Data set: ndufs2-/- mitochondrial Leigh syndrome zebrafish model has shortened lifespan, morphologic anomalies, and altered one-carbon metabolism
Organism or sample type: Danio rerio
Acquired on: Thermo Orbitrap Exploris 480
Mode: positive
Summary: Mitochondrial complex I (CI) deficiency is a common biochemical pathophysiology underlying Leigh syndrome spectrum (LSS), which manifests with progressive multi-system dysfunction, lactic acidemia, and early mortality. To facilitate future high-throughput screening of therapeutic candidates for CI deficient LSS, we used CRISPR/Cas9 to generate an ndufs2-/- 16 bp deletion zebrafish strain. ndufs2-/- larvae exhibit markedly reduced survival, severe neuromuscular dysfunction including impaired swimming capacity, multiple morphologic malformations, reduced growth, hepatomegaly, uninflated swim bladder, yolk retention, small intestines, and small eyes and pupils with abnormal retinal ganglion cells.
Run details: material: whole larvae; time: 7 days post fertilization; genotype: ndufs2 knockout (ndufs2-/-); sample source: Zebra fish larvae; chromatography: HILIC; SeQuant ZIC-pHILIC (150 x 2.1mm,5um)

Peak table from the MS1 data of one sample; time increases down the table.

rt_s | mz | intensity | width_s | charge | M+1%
524 | 961.578 | 5.8e5 | 13 | - | -
524 | 1196.601 | 5.7e5 | 7 | - | -
524 | 979.916 | 5.1e5 | 11 | - | -
524 | 635.112 | 4.3e5 | 9 | - | -
524 | 916.161 | 4.1e5 | 7 | - | -
524 | 1045.177 | 4.1e5 | 10 | - | -
524 | 926.654 | 3.8e5 | 9 | - | -
524 | 122.996 | 3.7e5 | 10 | - | -
524 | 960.830 | 3.3e5 | 14 | - | -
524 | 1045.810 | 3.2e5 | 10 | - | -
524 | 226.776 | 3.0e5 | 10 | - | -
524 | 1152.893 | 2.9e5 | 14 | - | -
524 | 959.246 | 2.9e5 | 10 | - | -
524 | 904.615 | 2.9e5 | 9 | - | -
524 | 1047.718 | 2.8e5 | 14 | - | -
524 | 1041.352 | 2.8e5 | 11 | - | -
524 | 116.586 | 2.6e5 | 17 | - | -
524 | 1040.988 | 2.4e5 | 11 | - | -
524 | 1149.892 | 2.4e5 | 17 | - | -
525 | 1030.163 | 1.9e6 | 10 | 1 | 35
525 | 888.073 | 1.7e6 | 16 | - | -
525 | 395.110 | 1.7e6 | 11 | - | -
525 | 1048.994 | 1.6e6 | 14 | 1 | 77
525 | 1068.453 | 1.6e6 | 10 | - | -
525 | 1068.634 | 1.4e6 | 11 | - | -
525 | 1068.908 | 1.0e6 | 9 | - | -
525 | 979.749 | 7.5e5 | 9 | - | -
525 | 888.382 | 7.4e5 | 9 | - | -
525 | 867.134 | 6.7e5 | 11 | - | -
525 | 979.331 | 5.8e5 | 11 | 3 | 160
525 | 186.078 | 5.5e5 | 26 | - | -
525 | 1068.270 | 5.3e5 | 11 | - | -
525 | 1174.997 | 5.2e5 | 9 | 2 | 210
525 | 1175.899 | 4.8e5 | 10 | - | -
525 | 1148.692 | 4.5e5 | 10 | 1 | 91
525 | 136.062 | 3.6e5 | 51 | - | -
525 | 115.063 | 3.5e5 | 19 | - | -
525 | 116.596 | 3.1e5 | 16 | - | -
525 | 1152.490 | 2.6e5 | 17 | - | -
525 | 242.285 | 2.0e5 | 26 | - | -
525 | 381.151 | 1.8e5 | 19 | - | -
527 | 1153.893 | 2.0e6 | 17 | 1 | 41
527 | 961.661 | 1.9e6 | 9 | 3 | 245
527 | 616.046 | 1.8e6 | 9 | 1 | 14
527 | 962.497 | 1.6e6 | 9 | - | -
527 | 1068.726 | 1.4e6 | 13 | - | -
527 | 1154.795 | 1.2e6 | 10 | - | -
527 | 1153.792 | 1.0e6 | 7 | - | -
527 | 405.010 | 9.0e5 | 14 | - | -
527 | 1175.698 | 7.1e5 | 10 | - | -
527 | 461.036 | 6.3e5 | 13 | - | -
527 | 535.096 | 5.5e5 | 10 | - | -
527 | 1041.260 | 5.4e5 | 9 | - | -
527 | 979.832 | 5.3e5 | 14 | - | -
527 | 826.192 | 5.2e5 | 10 | - | -
527 | 827.083 | 4.8e5 | 7 | - | -
527 | 210.080 | 4.6e5 | 14 | - | -
527 | 1156.492 | 4.0e5 | 21 | - | -
527 | 1041.444 | 3.3e5 | 20 | - | -
527 | 1135.584 | 3.3e5 | 9 | - | -
527 | 1045.536 | 3.1e5 | 20 | - | -
527 | 1154.995 | 3.0e5 | 27 | - | -
527 | 359.008 | 3.0e5 | 7 | - | -
527 | 960.660 | 2.8e5 | 19 | - | -
527 | 116.606 | 2.7e5 | 21 | - | -
527 | 760.587 | 2.5e5 | 27 | - | -
527 | 335.074 | 2.4e5 | 9 | - | -
527 | 1149.992 | 2.4e5 | 20 | - | -
527 | 187.127 | 2.4e5 | 391 | - | -
527 | 1052.145 | 2.3e5 | 9 | - | -
527 | 357.009 | 2.1e5 | 9 | - | -
528 | 888.305 | 1.5e6 | 6 | - | -
528 | 276.156 | 1.2e6 | 10 | - | -
528 | 434.112 | 1.1e6 | 9 | - | -
528 | 615.156 | 1.0e6 | 11 | 1 | 24
528 | 1047.901 | 5.5e5 | 11 | 1 | 105
528 | 658.105 | 5.3e5 | 6 | - | -
528 | 355.012 | 5.1e5 | 10 | - | -
528 | 224.059 | 4.8e5 | 13 | - | -
528 | 1047.810 | 4.1e5 | 14 | - | -
528 | 960.146 | 3.6e5 | 13 | - | -
528 | 1045.356 | 3.5e5 | 19 | - | -
528 | 1175.797 | 3.5e5 | 7 | - | -
528 | 887.765 | 3.4e5 | 19 | - | -
528 | 219.134 | 3.4e5 | 7 | - | -
528 | 258.111 | 2.2e5 | 24 | - | -
528 | 184.077 | 2.1e5 | 33 | - | -
530 | 205.082 | 1.1e6 | 10 | - | -
530 | 447.069 | 9.8e5 | 10 | 1 | 17
530 | 138.055 | 6.7e5 | 11 | - | -
530 | 144.066 | 5.1e5 | 19 | - | -
530 | 749.110 | 5.0e5 | 14 | - | -
530 | 625.117 | 4.5e5 | 10 | - | -
530 | 830.158 | 3.7e5 | 6 | - | -
530 | 168.066 | 2.9e5 | 11 | - | -
530 | 158.082 | 2.4e5 | 344 | - | -
530 | 172.120 | 2.4e5 | 7 | - | -
530 | 134.027 | 1.8e5 | 6 | - | -
530 | 239.070 | 1.8e5 | 10 | - | -
531 | 507.134 | 2.9e5 | 11 | - | -
